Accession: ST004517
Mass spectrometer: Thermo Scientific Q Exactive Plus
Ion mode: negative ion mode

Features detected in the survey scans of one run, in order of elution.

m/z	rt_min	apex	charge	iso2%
1177.6674	9.06	2.2e5	1	24
580.2249	9.06	1.2e5	1	-
300.0516	9.07	1.1e5	1	-
288.6199	9.09	2.6e5	2	-
413.0880	9.09	1.1e5	1	-
1131.6608	9.10	4.9e5	1	20
357.1016	9.10	1.6e5	1	-
405.1193	9.10	1.3e5	1	-
1101.6136	9.10	1.3e5	1	20
373.1294	9.10	1.0e5	1	-
255.1142	9.11	2.3e5	1	-
701.3690	9.11	2.2e5	1	11
577.2140	9.13	1.5e5	1	-
567.2742	9.14	2.9e5	2	-
832.3721	9.14	1.4e5	2	-
487.2373	9.15	1.6e5	1	-
501.2524	9.16	8.2e5	2	-
345.2284	9.16	1.4e5	1	-
365.1969	9.17	1.5e5	1	-
510.2531	9.17	1.5e5	1	-
494.2445	9.17	1.5e5	2	-
267.1239	9.18	1.5e5	1	-
803.3577	9.18	1.5e5	1	-
364.1606	9.18	1.1e5	2	-
1175.6874	9.19	3.5e5	1	19
1145.6400	9.20	1.2e5	1	24
514.2845	9.20	1.1e5	1	-
561.2552	9.21	5.0e5	1	6
398.1643	9.21	2.7e5	1	-
316.0463	9.21	2.3e5	1	-
83.4825	9.21	1.3e5	-	-
83.5382	9.21	1.0e5	-	-
539.2500	9.22	1.5e5	1	-
364.1728	9.23	7.0e5	2	-
531.2085	9.23	5.2e5	1	5
483.2365	9.23	3.1e5	1	-
571.1458	9.24	2.3e5	1	6
624.2508	9.24	2.2e5	1	5
973.5392	9.24	2.1e5	1	16
350.0129	9.24	1.2e5	1	-
462.2863	9.24	1.2e5	1	-
281.1031	9.24	1.1e5	1	-
464.0991	9.26	1.2e5	1	-
146.9660	9.26	6.5e5	-	-
445.1903	9.26	2.0e5	1	-
596.2764	9.27	2.2e5	2	-
501.2103	9.27	2.2e5	1	6
719.3626	9.27	1.9e5	1	10
255.0665	9.28	8.1e5	1	-
371.1138	9.28	2.8e5	1	-
353.1033	9.28	1.8e5	1	-
429.1956	9.29	1.3e5	1	-
345.2285	9.30	1.3e5	1	-
500.2691	9.30	1.6e5	1	-
621.2402	9.30	1.6e5	1	9
790.9495	9.32	1.0e5	2	-
1119.5818	9.33	8.2e5	1	22
542.2434	9.33	2.0e5	1	-
838.4389	9.33	2.8e5	1	16
673.3078	9.33	1.8e5	1	9
316.1352	9.34	1.9e5	-	-
508.2421	9.35	2.8e5	2	-
971.5240	9.35	1.8e5	1	-
631.2735	9.35	1.3e5	1	-
605.2817	9.37	3.8e5	1	7
526.2484	9.37	2.0e5	1	-
146.9660	9.37	6.6e5	-	-
577.2868	9.37	1.2e5	1	-
514.2847	9.39	1.7e5	1	5
321.0440	9.39	1.5e5	1	-
101.9809	9.39	1.1e5	-	-
557.1302	9.39	1.1e5	1	-
575.2347	9.41	4.5e5	1	7
544.2589	9.41	3.0e5	1	-
668.2773	9.41	1.6e5	1	-
1147.5408	9.42	1.7e5	1	24
596.2579	9.42	1.1e5	2	-
464.3018	9.43	1.1e5	1	-
745.4256	9.44	1.1e5	1	-
445.1902	9.44	1.4e5	1	-
343.2128	9.44	1.3e5	1	-
289.0720	9.44	1.1e5	1	-
287.0563	9.45	3.1e5	1	-
310.1199	9.45	1.3e5	1	-
431.0984	9.46	9.1e5	1	4
838.4388	9.46	4.1e5	1	14
541.2659	9.47	2.5e5	1	-
665.2662	9.47	1.6e5	1	8
283.0614	9.48	3.0e5	1	-
528.2642	9.48	3.0e5	1	-
652.2987	9.49	6.8e5	1	8
611.2851	9.49	3.1e5	1	7
674.2809	9.49	1.5e5	1	-
674.3197	9.49	1.4e5	1	-
657.2906	9.49	1.4e5	1	-
649.3079	9.51	4.1e5	1	7
201.1134	9.51	3.5e5	1	-
1179.6374	9.51	2.5e5	1	28
530.2797	9.51	2.3e5	1	-
427.1793	9.51	1.9e5	1	-
